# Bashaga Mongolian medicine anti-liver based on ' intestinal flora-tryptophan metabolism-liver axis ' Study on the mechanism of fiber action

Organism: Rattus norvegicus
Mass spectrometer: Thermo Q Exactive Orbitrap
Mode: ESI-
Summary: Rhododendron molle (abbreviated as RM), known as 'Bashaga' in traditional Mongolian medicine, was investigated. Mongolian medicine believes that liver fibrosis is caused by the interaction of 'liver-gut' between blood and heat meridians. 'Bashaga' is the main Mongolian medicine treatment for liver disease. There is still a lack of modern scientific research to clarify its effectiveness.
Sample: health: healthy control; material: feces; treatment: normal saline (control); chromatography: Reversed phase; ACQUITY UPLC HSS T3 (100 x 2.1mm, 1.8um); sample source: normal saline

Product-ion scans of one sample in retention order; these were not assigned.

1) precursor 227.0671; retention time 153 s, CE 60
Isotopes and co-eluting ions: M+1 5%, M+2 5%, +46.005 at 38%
{"peaks": [[66.0335,1.00],[75.9311,0.42],[86.0501,0.43],[96.9588,0.64],[107.0364,0.53],[108.0442,0.80]]}

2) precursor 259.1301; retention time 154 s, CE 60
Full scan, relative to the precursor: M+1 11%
{"peaks": [[54.5691,0.32],[59.6853,0.32],[79.9560,1.00],[80.9639,0.46],[92.3406,0.48],[99.9246,0.42],[112.7179,0.40],[116.5351,0.42],[138.3246,0.46],[161.7771,0.38]]}

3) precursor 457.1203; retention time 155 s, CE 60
{"peaks": [[61.9868,0.79],[75.0075,0.80],[356.0303,0.91],[410.2525,1.00]]}

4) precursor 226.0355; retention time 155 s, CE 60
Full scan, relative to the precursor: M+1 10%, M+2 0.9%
{"peaks": [[79.9558,0.15],[92.0489,0.09],[96.9587,0.14],[107.0361,0.20],[108.0441,1.00],[113.8984,0.08],[120.0440,0.47],[153.8048,0.10]]}

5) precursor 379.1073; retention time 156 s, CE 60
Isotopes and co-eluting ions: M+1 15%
{"peaks": [[61.9868,0.38],[76.9690,0.10],[79.9560,1.00],[80.9637,0.19],[213.9252,0.08],[222.0079,0.08]]}

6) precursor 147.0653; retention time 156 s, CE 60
{"peaks": [[57.0331,0.05],[58.9576,0.46],[59.0124,0.05],[61.9869,0.51],[71.0487,0.08],[73.9024,0.03],[87.9239,1.00],[103.9189,0.14],[105.9342,0.07],[123.9452,0.14]]}

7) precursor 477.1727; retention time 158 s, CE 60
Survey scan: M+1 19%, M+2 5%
{"peaks": [[58.0284,0.58],[59.0124,0.22],[61.9870,0.15],[79.9559,0.19],[81.9336,0.11],[89.0231,1.00],[96.9587,0.86],[100.0390,0.17],[348.0668,0.12]]}

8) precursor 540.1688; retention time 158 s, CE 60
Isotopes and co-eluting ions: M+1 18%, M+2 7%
{"peaks": [[61.9870,1.00],[81.6196,0.12],[91.8120,0.13],[92.3390,0.21],[92.3445,0.60],[132.4457,0.13],[153.6192,0.12],[175.6368,0.13],[195.5903,0.13],[196.3179,0.13]]}

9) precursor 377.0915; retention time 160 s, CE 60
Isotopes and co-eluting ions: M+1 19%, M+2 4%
{"peaks": [[61.9870,0.07],[68.9067,0.03],[79.9559,0.15],[80.9637,1.00],[90.9013,0.03],[243.2778,0.03],[332.9213,0.03]]}

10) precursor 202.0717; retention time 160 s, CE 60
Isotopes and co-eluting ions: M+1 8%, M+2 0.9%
{"peaks": [[53.4623,0.49],[66.7390,0.49],[76.3608,0.58],[98.0237,0.59],[102.0546,1.00]]}

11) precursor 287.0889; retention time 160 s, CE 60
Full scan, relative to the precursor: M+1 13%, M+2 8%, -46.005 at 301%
{"peaks": [[62.0080,0.55],[67.2853,0.63],[80.9635,1.00],[84.3315,0.63],[92.3410,0.83],[235.6763,0.59],[267.4638,0.66]]}

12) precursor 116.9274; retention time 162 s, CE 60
{"peaks": [[73.0280,0.04],[99.9244,1.00],[100.9246,0.10],[116.9272,0.16]]}
